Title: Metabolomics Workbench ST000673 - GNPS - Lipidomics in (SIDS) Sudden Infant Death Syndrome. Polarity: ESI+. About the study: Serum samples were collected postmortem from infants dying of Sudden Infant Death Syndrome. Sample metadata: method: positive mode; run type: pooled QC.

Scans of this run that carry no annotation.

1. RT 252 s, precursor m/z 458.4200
strong (>30%): 458.420 88.114
medium (5-30%): 441.375 423.380 417.288 441.260 423.428 405.239 88.077 398.300 441.329
weak (<5%): 357.276 132.139 325.301 161.124 149.134 59.065 398.347 398.282 191.103 74.099 137.132 133.087 133.098

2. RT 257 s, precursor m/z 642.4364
strong (>30%): 642.440 625.404 491.336 357.263
medium (5-30%): 473.328 119.085 211.203 604.442 606.447 339.260
weak (<5%): 461.401 606.468 135.078 129.052 111.050 111.114 251.123 109.104 518.784

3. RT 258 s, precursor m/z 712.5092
strong (>30%): 712.509
medium (5-30%): 88.113 695.389
weak (<5%): 627.437 695.470 671.501 322.245 322.180 695.565 133.063 101.106 100.111 677.531

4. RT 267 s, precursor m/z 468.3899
strong (>30%): 468.388 283.173
medium (5-30%): 451.360 133.082 89.060 177.111 427.282
weak (<5%): 195.128 451.402 265.170 89.070 88.114 433.382 71.088

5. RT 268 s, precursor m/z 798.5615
strong (>30%): 780.552 798.557
medium (5-30%): 184.072 391.283
weak (<5%): 615.488 149.021 739.469 461.393 738.455

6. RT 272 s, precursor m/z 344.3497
strong (>30%): 344.350 327.077
medium (5-30%): 327.008
weak (<5%): 215.026 327.199 98.985 174.992 88.111 153.069 251.051 251.002 228.096 177.122 233.031 133.089 285.276 327.286 152.059 309.242 327.139 80.973 251.033 77.043 203.091 171.100

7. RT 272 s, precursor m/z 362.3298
strong (>30%): 362.329
medium (5-30%): 327.256 345.292
weak (<5%): 345.131 327.290 280.118 327.203 224.057 113.059 327.184 59.064 260.967 241.986 216.112

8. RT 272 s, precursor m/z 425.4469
strong (>30%): 88.114
medium (5-30%): 425.444 88.077 408.346 239.152 240.150
weak (<5%): 89.062 133.087 324.238 134.088

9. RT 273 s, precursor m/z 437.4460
strong (>30%): 100.113 420.169 437.441
medium (5-30%): 420.322 88.115 419.386 149.023 83.085 350.347 419.345 377.291 85.103
weak (<5%): 419.306 407.261 377.272 71.088 150.024 167.037 163.149 128.159 419.413 57.075 226.059 55.056 419.166

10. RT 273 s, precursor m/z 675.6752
strong (>30%): 184.072 338.341 185.075
medium (5-30%): 675.674 186.079 616.176 657.520 321.312
weak (<5%): 135.123 86.099 616.204

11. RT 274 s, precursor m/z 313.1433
strong (>30%): 149.023 91.056 313.144
medium (5-30%): 205.087 127.080
weak (<5%): 121.030 166.090 296.215 142.081 239.064 296.182

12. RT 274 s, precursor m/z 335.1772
strong (>30%): 335.176
medium (5-30%): 271.204 279.112 243.175 57.075 149.025 159.076 213.164 223.052
weak (<5%): 256.965 283.145 193.044 281.134 215.138 214.132 197.136 274.942 141.062 225.070 279.100 277.140 243.166 205.035 252.207 200.123

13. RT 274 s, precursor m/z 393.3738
strong (>30%): 150.026 149.022 151.029 109.101 393.373
medium (5-30%): 167.032 281.165 168.037 169.035 57.073 279.160 122.036 352.260 67.057 71.089
weak (<5%): 121.027 114.140 81.068 267.158 58.073

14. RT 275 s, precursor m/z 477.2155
strong (>30%): 417.158 335.176 361.096
medium (5-30%): 279.114 271.204 223.052 305.034 215.143 477.218
weak (<5%): 243.174 213.163 159.078 193.041 205.040 297.124 241.060 147.116 57.073 287.024 281.129 277.135 421.163 305.166

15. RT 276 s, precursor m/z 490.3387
strong (>30%): 473.319 361.191 417.253
medium (5-30%): 305.128 490.342 249.067
weak (<5%): 100.113

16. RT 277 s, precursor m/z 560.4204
strong (>30%): 560.421
medium (5-30%): 88.113
weak (<5%): 88.081

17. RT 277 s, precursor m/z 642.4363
strong (>30%): 625.320 625.408 642.432
medium (5-30%): 505.353 385.292 569.263 119.085 487.340 513.195 512.194 239.238 568.257
weak (<5%): 105.072 281.118 456.128 455.120 338.184 467.375 129.055 272.207 511.192 273.220 624.311 357.258 491.330 503.337 337.182 336.184 225.058 367.288 457.128 226.071 221.226 111.047

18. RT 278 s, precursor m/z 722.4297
strong (>30%): 722.427 621.310
medium (5-30%): 102.129
weak (<5%): 509.184 565.249 101.109 100.114 335.178 623.317 433.153 453.122 279.115 223.052 271.205 720.105

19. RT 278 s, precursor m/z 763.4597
strong (>30%): 143.154 763.454
medium (5-30%): 703.296
weak (<5%): 143.119 722.250 643.297 721.302 621.311

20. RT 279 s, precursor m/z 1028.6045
strong (>30%): 621.310 638.335
medium (5-30%): 1028.612 565.248 509.185
weak (<5%): 391.284 335.174

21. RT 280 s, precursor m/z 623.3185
strong (>30%): 623.315
medium (5-30%): 511.191 567.253 510.187 455.128
weak (<5%): 454.123 566.249 223.051 280.118 336.180 224.055 337.183 279.114 272.208 509.184 335.177 281.121 271.206 273.212 435.159 453.122 225.057 434.158 398.063 215.142 399.066 216.146

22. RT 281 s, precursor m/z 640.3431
strong (>30%): 623.313
medium (5-30%): 567.253 511.190 510.188 640.340 566.250 455.128 454.126
weak (<5%): 622.313 336.180 337.184 280.118 223.052 279.114 509.184 335.177 224.055 272.209 281.121 271.206 273.212 453.122 225.057 398.063 215.143

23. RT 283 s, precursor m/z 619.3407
strong (>30%): 601.438 431.134

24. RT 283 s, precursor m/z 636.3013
strong (>30%): 619.298 621.308
medium (5-30%): 337.155 621.328 509.186 565.259 619.269 457.006 265.108 321.169
weak (<5%): 184.071 119.083 601.473 509.207

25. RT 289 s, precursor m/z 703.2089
strong (>30%): 643.292 703.213
medium (5-30%): 372.101 356.070 355.067 430.089 446.119 371.101 445.120 429.090 342.020 341.019 668.173 644.299 223.063 281.051
weak (<5%): 266.999 645.303 282.051 297.083 224.063 298.082 267.999 184.073 652.147 645.274 207.032 315.088 520.137

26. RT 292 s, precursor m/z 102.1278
strong (>30%): 102.129 60.048
medium (5-30%): 60.085 58.069 74.098
weak (<5%): 72.085 84.085 61.069

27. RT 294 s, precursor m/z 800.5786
strong (>30%): 782.564 800.573
medium (5-30%): 184.073
weak (<5%): 185.076

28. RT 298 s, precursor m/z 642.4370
strong (>30%): 625.409 642.434
medium (5-30%): 105.071 505.347 385.292 625.321
weak (<5%): 607.402 505.371 601.427 119.086 519.343 624.476 129.056 601.464 513.208 487.327 467.364

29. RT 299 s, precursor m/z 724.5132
strong (>30%): 683.227 665.406
medium (5-30%): 535.475 541.419 707.379 707.514 102.129 625.397 100.111 519.436 541.449 184.072 146.987 565.240 103.124 625.423 513.462 88.115 722.196
weak (<5%): 689.508 541.395 623.314 103.088 335.257 339.299 119.087

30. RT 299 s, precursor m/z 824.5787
strong (>30%): 824.572 806.565
medium (5-30%): 184.072
weak (<5%): 765.512

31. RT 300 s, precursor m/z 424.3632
strong (>30%): 239.149 424.361 407.339
medium (5-30%): 133.087 89.061 325.284 177.115 407.380 123.119 88.122
weak (<5%): 407.396 337.228 331.348 323.231 133.081 125.132

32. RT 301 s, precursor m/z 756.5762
strong (>30%): 756.567 545.508 738.513
medium (5-30%): 285.260 597.483 738.533 184.076 313.271 597.459 597.507 189.167
weak (<5%): 456.323 217.190 551.459 545.559 255.209 201.162 135.113 364.259 327.313 177.166 203.173 145.098 325.287 297.243 231.209 100.121 205.197 163.146 132.137

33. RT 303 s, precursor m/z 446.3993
strong (>30%): 428.389 446.396 165.090 429.370
medium (5-30%): 400.358
weak (<5%): 179.113 139.079 203.103 428.420 405.302 203.130 137.093 164.102 163.107 135.078 107.083 202.125 81.067 290.296

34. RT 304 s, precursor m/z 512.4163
strong (>30%): 512.417 327.202
medium (5-30%): 495.389 133.084 89.061
weak (<5%): 177.109 239.151 495.426 459.452 477.362 452.341 283.174 221.156 425.319 379.358 88.111 309.192

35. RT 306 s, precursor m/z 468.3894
strong (>30%): 468.385 283.171
medium (5-30%): 451.363 133.087 177.113
weak (<5%): 433.402 239.143 89.062 195.128 451.450 433.424 95.088 450.428

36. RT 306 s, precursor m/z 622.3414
strong (>30%): 605.315 605.420 510.186 493.188
medium (5-30%): 437.136 566.252 119.084 549.269 549.247 279.117 565.241 454.122 485.323 509.198 224.058
weak (<5%): 272.209 225.068 557.251 223.054 509.189 605.378 335.267 527.222 336.174 159.084 281.136 557.269 509.175 471.326 399.144 381.070 133.066 280.113 182.079

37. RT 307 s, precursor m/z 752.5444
strong (>30%): 184.073 132.136
medium (5-30%): 519.347 653.455 385.303 88.115 100.114 132.148 638.440 189.160 385.280
weak (<5%): 653.481

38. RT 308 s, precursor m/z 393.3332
strong (>30%): 393.334
medium (5-30%): 149.023 150.026 151.029 168.039
weak (<5%): 281.168 167.037 169.038 71.087 280.160 113.137 281.178 57.076 167.024 72.091

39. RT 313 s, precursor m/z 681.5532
strong (>30%): 681.549 622.476
medium (5-30%): 498.485
weak (<5%): 468.463 621.335 474.474 474.453 492.488 468.489 621.290

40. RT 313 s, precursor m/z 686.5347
strong (>30%): 675.544 638.454 184.073
medium (5-30%): 686.533 514.460 676.543
weak (<5%): 657.546 639.477 515.470 657.007 474.470 492.473 656.974 639.455 146.982 185.074 676.522 86.097
